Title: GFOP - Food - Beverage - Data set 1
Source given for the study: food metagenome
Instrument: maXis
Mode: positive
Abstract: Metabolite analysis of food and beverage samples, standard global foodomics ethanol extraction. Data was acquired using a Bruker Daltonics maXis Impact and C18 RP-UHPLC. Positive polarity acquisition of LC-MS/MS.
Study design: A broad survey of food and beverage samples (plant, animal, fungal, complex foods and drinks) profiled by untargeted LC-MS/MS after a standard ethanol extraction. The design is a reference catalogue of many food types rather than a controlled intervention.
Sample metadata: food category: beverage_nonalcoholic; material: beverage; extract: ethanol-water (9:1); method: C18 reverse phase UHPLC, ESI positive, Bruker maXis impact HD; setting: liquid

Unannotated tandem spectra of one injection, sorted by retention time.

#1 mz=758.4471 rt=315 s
1) 758.448=4
2) 723.410=2
3) 200.135=11
4) 199.131=100
5) 177.110=4
6) 155.068=3
7) 133.085=8
8) 89.059=4

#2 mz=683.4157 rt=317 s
1) 681.389=6
2) 680.385=18
3) 225.147=3
4) 200.135=13
5) 199.131=100
6) 183.138=3
7) 133.085=5
8) 109.101=5
9) 89.060=3

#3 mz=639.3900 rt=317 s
1) 287.145=2
2) 225.149=3
3) 200.135=16
4) 199.131=100
5) 183.137=2
6) 177.111=3
7) 173.115=3
8) 155.105=3
9) 155.069=2
10) 133.085=11
11) 109.101=8
12) 89.060=5

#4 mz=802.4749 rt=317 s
1) 802.474=8
2) 767.439=3
3) 243.159=2
4) 200.135=12
5) 199.131=100
6) 177.110=3
7) 155.069=3
8) 133.085=8
9) 89.060=3

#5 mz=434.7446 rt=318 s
1) 216.123=3
2) 207.051=3
3) 202.108=4
4) 200.136=13
5) 199.132=100
6) 177.110=2
7) 173.118=3
8) 165.086=2
9) 155.107=3
10) 155.065=2
11) 133.083=4
12) 119.084=2
13) 111.045=2
14) 110.103=2
15) 109.101=18
16) 99.043=5
17) 89.059=5
18) 87.044=4

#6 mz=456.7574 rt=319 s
1) 391.193=3
2) 347.166=2
3) 200.134=10
4) 199.132=100
5) 173.116=3
6) 155.107=3
7) 155.069=2
8) 133.084=5
9) 133.068=3
10) 122.065=2
11) 111.042=3
12) 109.101=18
13) 99.045=3
14) 89.060=6
15) 87.044=2

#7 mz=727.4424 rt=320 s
1) 724.411=5
2) 481.260=3
3) 225.146=2
4) 201.138=2
5) 200.134=13
6) 199.132=100
7) 177.111=3
8) 173.117=2
9) 155.106=2
10) 133.085=10
11) 109.101=6
12) 89.060=4

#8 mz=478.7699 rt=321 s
1) 391.193=3
2) 200.135=12
3) 199.132=100
4) 155.107=5
5) 155.070=2
6) 133.084=6
7) 109.101=17
8) 99.044=2
9) 89.059=3
10) 87.046=3

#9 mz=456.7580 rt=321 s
1) 371.157=2
2) 200.136=8
3) 199.132=100
4) 173.116=3
5) 155.106=3
6) 133.084=5
7) 111.043=3
8) 109.101=14
9) 89.061=4
10) 87.044=2

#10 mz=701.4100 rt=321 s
1) 287.147=2
2) 243.121=3
3) 239.147=2
4) 225.147=5
5) 221.138=3
6) 200.135=11
7) 199.132=100
8) 177.110=8
9) 155.103=3
10) 155.070=3
11) 137.058=3
12) 133.085=23
13) 113.059=3
14) 111.044=2
15) 109.102=8
16) 89.060=7
17) 87.044=5

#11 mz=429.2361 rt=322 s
1) 429.232=5
2) 247.106=26
3) 235.107=6
4) 202.106=6
5) 200.136=14
6) 200.068=12
7) 199.131=100
8) 192.099=10
9) 180.100=8
10) 173.115=4
11) 166.090=14
12) 165.090=20
13) 163.074=6
14) 162.130=10
15) 137.100=6
16) 135.115=8
17) 132.081=11
18) 123.114=7
19) 120.079=16
20) 109.100=23
21) 93.070=4
22) 89.061=10

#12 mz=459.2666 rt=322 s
1) 200.135=11
2) 199.132=100
3) 177.110=3
4) 173.117=2
5) 133.085=5
6) 109.101=14
7) 99.044=3
8) 89.058=3
